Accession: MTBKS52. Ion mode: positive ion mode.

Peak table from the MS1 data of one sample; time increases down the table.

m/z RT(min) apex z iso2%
452.133 2.56 1.5e1 - -
188.037 2.57 1.7e1 - -
137.061 2.59 7.6e1 - -
746.325 2.59 1.7e1 - -
141.960 2.60 4.3e1 - -
158.004 2.60 2.8e1 - -
111.022 2.60 1.9e1 - -
362.166 2.61 1.7e1 - -
317.168 2.63 3.4e1 - -
369.987 2.64 5.2e1 - -
261.040 2.65 4.5e1 - -
155.036 2.66 7.0e1 - -
137.023 2.66 4.1e1 - -
203.132 2.66 6.7e1 - -
141.963 2.66 3.9e1 - -
221.122 2.70 6.1e1 - -
308.081 2.71 6.1e1 - -
404.125 2.71 5.8e1 - -
422.140 2.71 3.2e1 - -
422.131 2.71 2.7e1 - -
290.160 2.72 1.7e1 - -
128.956 2.73 4.3e1 - -
173.129 2.73 2.9e1 - -
279.125 2.75 7.0e1 - -
360.202 2.75 2.5e1 - -
246.139 2.76 4.3e1 - -
158.084 2.77 3.2e1 - -
171.028 2.77 2.9e1 - -
243.133 2.79 2.6e1 - -
158.002 2.80 3.1e1 - -
223.097 2.80 1.8e1 - -
113.969 2.81 5.7e1 - -
132.106 2.86 3.7e1 - -
189.118 2.88 5.7e1 - -
128.953 2.88 3.6e1 - -
143.116 2.88 1.6e1 - -
231.164 2.89 6.1e1 - -
344.166 2.90 2.6e1 - -
288.180 2.90 2.3e1 - -
360.195 2.91 4.9e1 - -
335.094 2.93 6.7e1 - -
135.104 2.93 5.5e1 - -
168.068 2.93 2.0e1 - -
320.121 2.93 2.0e1 - -
494.052 2.95 1.6e1 - -
111.020 2.97 2.3e1 - -
499.072 3.01 7.0e1 - -
146.059 3.02 1.7e1 - -
239.144 3.03 3.7e1 - -
158.007 3.03 3.1e1 - -
757.133 3.04 1.6e1 - -
302.198 3.04 3.2e1 - -
253.111 3.09 4.6e1 - -
229.151 3.09 8.7e1 1 -
236.138 3.09 2.8e1 - -
116.075 3.10 1.8e1 - -
265.146 3.13 6.1e1 - -
128.954 3.13 3.9e1 - -
727.152 3.13 2.0e1 - -
332.173 3.15 3.6e1 - -
158.001 3.15 2.7e1 - -
141.962 3.16 4.1e1 - -
102.020 3.17 2.0e1 - -
623.168 3.18 6.3e1 - -
130.970 3.19 5.9e1 - -
261.141 3.19 3.5e1 - -
146.063 3.20 6.4e1 - -
159.092 3.20 3.8e1 - -
209.090 3.20 2.3e1 - -
206.096 3.20 8.4e1 - -
483.013 3.21 5.7e1 - -
308.158 3.22 3.7e1 - -
442.990 3.22 2.0e1 - -
130.012 3.22 1.6e1 - -
406.116 3.23 5.2e1 - -
177.051 3.23 1.9e1 - -
787.119 3.24 1.6e1 - -
113.968 3.26 6.1e1 - -
158.005 3.26 2.9e1 - -
128.957 3.29 3.8e1 - -
360.203 3.29 2.5e1 - -
494.125 3.29 1.7e1 - -
113.966 3.30 5.0e1 - -
420.114 3.30 3.9e1 - -
383.077 3.31 3.7e1 - -
419.096 3.32 6.0e1 - -
171.063 3.32 5.7e1 - -
169.049 3.32 1.6e1 - -
436.124 3.33 2.5e1 - -
113.969 3.34 5.8e1 - -
141.962 3.34 3.8e1 - -
743.138 3.34 2.4e1 - -
227.160 3.35 3.2e1 - -
186.953 3.35 3.0e1 - -
757.155 3.36 8.9e1 - -
145.084 3.37 2.8e1 - -
743.149 3.37 2.7e1 - -
145.090 3.37 2.4e1 - -
581.104 3.38 2.2e1 - -
158.005 3.39 3.3e1 - -
599.119 3.41 4.4e1 - -
556.179 3.41 1.5e1 - -
339.094 3.42 2.3e1 - -
449.132 3.43 7.4e1 - -
307.093 3.43 1.5e1 - -
581.124 3.47 2.6e1 - -
279.127 3.48 7.6e1 - -
262.107 3.48 4.4e1 - -
128.953 3.49 4.2e1 - -
374.212 3.49 3.3e1 - -
583.123 3.50 7.1e1 - -
158.005 3.51 3.0e1 - -
141.960 3.52 3.4e1 - -
130.969 3.53 4.4e1 - -
112.962 3.53 1.5e1 - -
457.084 3.54 4.9e1 - -
417.209 3.54 2.3e1 - -
102.018 3.54 1.6e1 - -
743.141 3.55 5.4e1 - -
117.092 3.55 5.4e1 - -
595.268 3.56 2.2e1 - -
377.152 3.57 2.3e1 - -
186.958 3.58 2.6e1 - -
680.018 3.59 3.2e1 - -
1214.089 3.60 8.9e1 1 -
603.093 3.60 6.5e1 - -
634.014 3.60 3.7e1 - -
635.024 3.61 4.1e1 - -
158.000 3.61 2.4e1 - -
724.005 3.61 2.3e1 - -
436.146 3.64 3.0e1 - -
186.954 3.64 2.9e1 - -
585.132 3.64 1.5e1 - -
467.093 3.66 7.2e1 - -
444.187 3.68 3.6e1 - -
302.198 3.68 1.6e1 - -
128.952 3.69 3.5e1 - -
611.129 3.70 1.8e1 - -
317.208 3.71 1.5e1 - -
130.012 3.74 1.6e1 - -
158.005 3.75 3.3e1 - -
128.955 3.76 4.3e1 - -
141.963 3.76 3.7e1 - -
668.297 3.76 1.6e1 - -
158.002 3.78 2.2e1 - -
406.148 3.79 3.2e1 - -
207.062 3.79 3.0e1 - -
598.106 3.79 1.9e1 - -
607.558 3.80 5.4e1 - -
1795.203 3.80 1.9e1 - -
608.066 3.81 7.0e1 - -
681.012 3.81 3.7e1 1 -
338.531 3.81 3.5e1 - -
461.089 3.81 2.5e1 - -
675.044 3.81 1.7e1 - -
341.117 3.81 1.6e1 - -
318.188 3.81 3.6e1 - -
343.117 3.83 2.7e1 - -
473.221 3.84 3.6e1 - -
609.054 3.85 2.9e1 - -
603.085 3.86 8.0e1 - -
1741.268 3.86 7.7e1 - -
608.059 3.86 7.2e1 2 -
634.015 3.86 7.2e1 - -
1214.093 3.86 6.9e1 1 -
607.567 3.86 4.1e1 - -
1200.121 3.86 1.9e1 - -
609.579 3.86 1.8e1 - -
263.130 3.86 1.6e1 - -
614.105 3.86 3.9e1 - -
605.073 3.86 1.8e1 - -
603.278 3.86 1.5e1 - -
422.133 3.87 8.9e1 - -
1167.173 3.87 3.1e1 - -
341.122 3.87 2.9e1 - -
569.096 3.88 5.3e1 - -
592.072 3.89 5.7e1 - -
445.088 3.89 4.2e1 - -
458.193 3.91 9.1e1 - -
463.155 3.91 7.7e1 - -
479.126 3.91 2.9e1 - -
1230.097 3.91 2.7e1 - -
177.057 3.91 2.5e1 - -
209.149 3.92 9.0e1 1 -
524.123 3.92 6.5e1 - -
1229.124 3.92 4.8e1 - -
1175.195 3.92 4.6e1 - -
227.153 3.92 3.1e1 - -
635.077 3.92 4.3e1 - -
633.091 3.93 8.4e1 - -
625.116 3.93 2.1e1 - -
333.024 3.94 2.6e1 - -
650.066 3.94 1.8e1 - -
1000.030 3.95 4.7e1 - -
141.963 3.96 2.5e1 - -
583.119 3.97 2.4e1 - -
147.044 3.97 1.9e1 - -
111.022 3.97 1.8e1 - -
128.955 3.97 2.9e1 - -
476.969 3.97 1.7e1 - -
130.968 3.98 4.2e1 - -
175.146 3.99 5.6e1 - -
435.952 4.00 7.8e1 - -
582.106 4.00 6.3e1 - -
431.979 4.01 9.1e1 - -
779.126 4.01 3.9e1 - -
643.098 4.01 2.2e1 - -
432.976 4.01 2.0e1 - -
436.946 4.01 1.7e1 - -
743.974 4.01 1.5e1 - -
420.036 4.01 1.5e1 - -
207.135 4.02 3.7e1 - -
654.258 4.03 2.3e1 - -
416.206 4.03 4.2e1 - -
403.234 4.03 1.8e1 - -
415.236 4.04 1.8e1 - -
587.100 4.05 8.3e1 - -
1693.277 4.05 7.0e1 - -
664.026 4.05 4.5e1 - -
660.771 4.05 2.8e1 - -
1130.203 4.06 8.3e1 - -
452.199 4.06 5.8e1 - -
568.277 4.06 5.2e1 - -
186.957 4.07 2.2e1 - -
503.161 4.08 3.6e1 - -
433.988 4.09 8.8e1 - -
701.040 4.09 8.1e1 1 -
612.112 4.09 6.3e1 - -
293.052 4.09 5.2e1 - -
937.236 4.10 2.5e1 - -
151.039 4.12 6.9e1 - -
471.058 4.12 2.8e1 - -
159.099 4.13 6.0e1 - -
452.060 4.13 4.5e1 - -
618.016 4.14 8.7e1 - -
592.068 4.14 7.7e1 - -
330.536 4.14 3.2e1 - -
619.031 4.15 6.1e1 - -
591.568 4.15 3.9e1 - -
565.810 4.16 8.7e1 - -
1151.183 4.16 8.2e1 - -
445.090 4.16 7.0e1 - -
565.672 4.16 5.8e1 - -
1746.208 4.16 5.8e1 1 -
1153.173 4.16 5.3e1 - -
1185.113 4.16 4.9e1 - -
664.021 4.17 4.8e1 - -
592.574 4.17 4.4e1 - -
584.077 4.17 1.9e1 - -
1168.159 4.17 1.7e1 - -
901.086 4.17 1.5e1 - -
130.970 4.19 3.5e1 - -
337.037 4.19 5.4e1 - -
700.290 4.19 1.6e1 - -
141.960 4.21 2.6e1 - -
406.029 4.21 1.6e1 - -
757.154 4.22 7.4e1 - -
177.052 4.22 3.6e1 - -
581.109 4.22 2.3e1 - -
476.274 4.23 3.8e1 - -
158.000 4.23 3.1e1 - -
158.005 4.24 2.7e1 - -
130.968 4.24 3.7e1 - -
169.054 4.25 1.6e1 - -
449.074 4.26 5.2e1 - -
341.116 4.27 2.1e1 1 -
1836.211 4.28 6.8e1 - -
1213.179 4.28 6.4e1 1 -
600.032 4.28 6.3e1 - -
1190.218 4.28 5.9e1 1 -
1838.226 4.28 4.8e1 - -
1211.198 4.29 7.6e1 - -
1212.185 4.29 4.9e1 - -
1227.157 4.29 2.9e1 - -
602.709 4.29 1.6e1 - -
633.077 4.30 5.3e1 - -
619.090 4.30 4.2e1 - -
533.123 4.30 2.8e1 - -
738.007 4.30 2.5e1 - -
1241.171 4.30 1.6e1 - -
536.197 4.30 3.7e1 - -
577.116 4.32 8.4e1 - -
279.159 4.32 5.8e1 - -
354.066 4.32 2.8e1 - -
593.114 4.33 3.2e1 - -
112.017 4.33 1.8e1 - -
817.156 4.34 1.8e1 - -
579.129 4.35 6.1e1 1 -
141.961 4.35 3.2e1 - -
158.002 4.35 3.1e1 - -
113.970 4.35 3.9e1 - -
102.018 4.35 2.2e1 - -
130.008 4.35 1.6e1 - -
130.972 4.36 4.2e1 - -
609.247 4.36 2.8e1 - -
147.044 4.38 2.4e1 - -
594.087 4.38 1.7e1 - -
755.123 4.39 8.1e1 - -
779.125 4.39 6.6e1 - -
105.037 4.39 6.0e1 - -
141.964 4.39 3.5e1 - -
1381.234 4.41 4.4e1 - -
143.108 4.41 3.2e1 - -
320.062 4.41 6.9e1 - -
1573.258 4.41 4.5e1 - -
647.117 4.42 7.9e1 - -
1303.144 4.42 6.5e1 - -
1412.244 4.42 5.9e1 - -
801.124 4.42 5.4e1 - -
1465.169 4.42 3.3e1 - -
657.116 4.42 2.8e1 - -
219.096 4.43 7.5e1 - -
340.034 4.44 2.9e1 - -
804.354 4.46 1.8e1 - -
337.043 4.46 1.8e1 - -
577.118 4.47 6.9e1 - -
737.014 4.48 4.8e1 - -
346.215 4.48 2.7e1 - -
496.186 4.49 7.1e1 - -
611.110 4.49 5.7e1 - -
593.111 4.49 5.3e1 - -
654.081 4.52 4.6e1 - -
128.956 4.52 4.3e1 - -
403.128 4.52 1.6e1 - -
687.082 4.52 1.5e1 - -
565.119 4.52 6.0e1 - -
332.203 4.53 6.7e1 - -
715.081 4.53 6.7e1 - -
111.987 4.53 1.9e1 - -
158.005 4.55 3.3e1 - -
594.149 4.55 2.3e1 - -
637.134 4.56 3.5e1 - -
147.046 4.56 2.0e1 - -
496.190 4.57 5.7e1 - -
158.002 4.57 3.4e1 - -
611.119 4.57 3.3e1 - -
594.091 4.57 2.9e1 - -
565.111 4.57 5.1e1 - -
302.193 4.59 4.8e1 - -
111.026 4.60 3.6e1 - -
130.970 4.61 5.6e1 - -
130.010 4.61 1.9e1 - -
370.228 4.62 7.7e1 - -
233.073 4.63 5.9e1 - -
611.128 4.63 5.5e1 - -
128.953 4.63 3.2e1 - -
193.086 4.63 2.6e1 - -
607.118 4.64 4.7e1 - -
358.124 4.65 7.9e1 - -
342.123 4.65 6.5e1 - -
137.061 4.65 6.0e1 - -
186.955 4.65 1.9e1 - -
358.129 4.66 8.2e1 - -
609.141 4.67 8.4e1 - -
788.140 4.67 7.3e1 1 -
113.966 4.67 5.1e1 - -
788.156 4.68 8.9e1 - -
165.057 4.68 3.4e1 - -
561.138 4.69 2.3e1 - -
337.039 4.69 2.1e1 - -
111.988 4.70 1.5e1 - -
625.141 4.71 4.3e1 - -
102.020 4.71 2.0e1 - -
851.181 4.71 1.8e1 - -
557.126 4.72 8.3e1 - -
596.129 4.72 7.1e1 - -
465.093 4.72 4.0e1 - -
831.163 4.74 5.5e1 - -
287.046 4.74 5.3e1 - -
158.001 4.74 3.1e1 - -
736.345 4.74 1.5e1 - -
331.068 4.75 2.8e1 - -
578.114 4.76 5.1e1 - -
478.081 4.76 3.4e1 - -
656.130 4.76 3.3e1 - -
623.199 4.76 3.1e1 - -
699.019 4.76 1.9e1 - -
111.022 4.77 3.5e1 - -
128.955 4.79 4.6e1 - -
141.960 4.79 3.6e1 - -
186.957 4.79 2.9e1 - -
597.118 4.79 2.0e1 - -
207.063 4.82 6.0e1 - -
933.157 4.82 1.8e1 - -
111.988 4.82 1.6e1 - -
147.047 4.83 7.5e1 - -
186.953 4.83 3.0e1 - -
130.011 4.83 1.6e1 - -
102.021 4.83 1.6e1 - -
856.079 4.83 1.5e1 - -
805.126 4.85 8.7e1 - -
796.070 4.85 3.3e1 - -
177.053 4.85 7.4e1 - -
763.127 4.85 6.9e1 - -
1481.267 4.85 3.9e1 - -
209.153 4.85 2.1e1 - -
1626.173 4.85 1.7e1 - -
1263.219 4.86 7.3e1 1 -
1594.189 4.86 5.5e1 - -
783.113 4.86 4.6e1 - -
